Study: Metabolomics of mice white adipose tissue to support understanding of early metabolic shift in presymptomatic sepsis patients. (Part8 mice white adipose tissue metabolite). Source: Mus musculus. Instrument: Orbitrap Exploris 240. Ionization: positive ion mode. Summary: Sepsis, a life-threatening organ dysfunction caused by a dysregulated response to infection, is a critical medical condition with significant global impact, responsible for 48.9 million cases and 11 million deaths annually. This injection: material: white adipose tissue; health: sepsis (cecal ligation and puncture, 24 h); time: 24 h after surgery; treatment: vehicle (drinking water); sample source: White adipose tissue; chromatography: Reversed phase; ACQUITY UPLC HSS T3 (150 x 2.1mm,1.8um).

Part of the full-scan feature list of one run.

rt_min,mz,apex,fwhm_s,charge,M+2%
10.68,363.310,8.1e4,12,-,-
10.68,495.224,7.9e4,24,-,-
10.68,326.146,7.8e4,4,-,-
10.69,749.464,1.7e5,5,-,-
10.69,115.039,1.2e5,7,-,-
10.69,318.264,7.4e4,5,-,-
10.69,213.160,6.9e4,5,-,-
10.70,319.284,8.0e4,5,-,-
10.71,727.450,2.2e5,5,2,-
10.71,732.547,1.8e5,6,-,-
10.71,257.247,7.3e4,15,-,-
10.71,558.403,7.2e4,5,-,-
10.73,452.395,8.5e5,5,1,-
10.73,705.437,3.6e5,5,2,-
10.73,261.221,1.8e5,5,-,-
10.73,457.350,1.5e5,4,-,-
10.73,559.289,1.4e5,4,-,-
10.73,88.022,7.2e4,12,-,-
10.74,532.351,7.6e5,5,1,-
10.74,401.338,1.9e5,6,-,-
10.75,467.875,1.0e5,173,-,-
10.75,249.206,8.0e4,21,-,-
10.75,565.854,7.1e4,5,-,-
10.75,267.231,7.0e4,28,-,-
10.75,154.123,7.0e4,4,-,-
10.76,683.424,3.7e5,6,2,-
10.76,645.499,1.1e5,10,-,-
10.76,89.085,8.8e4,61,-,-
10.76,614.484,6.9e4,9,-,-
10.77,109.065,8.3e4,33,-,-
10.77,479.371,8.0e4,14,-,-
10.78,483.377,1.1e5,18,-,-
10.79,661.411,5.5e5,6,2,-
10.79,368.425,3.4e5,68,-,-
10.79,570.356,2.5e5,5,1,-
10.79,601.471,1.6e5,6,-,-
10.79,521.327,1.1e5,69,-,-
10.80,760.540,1.1e5,4,-,-
10.80,127.075,7.3e4,16,-,-
10.80,237.221,6.8e4,7,-,-
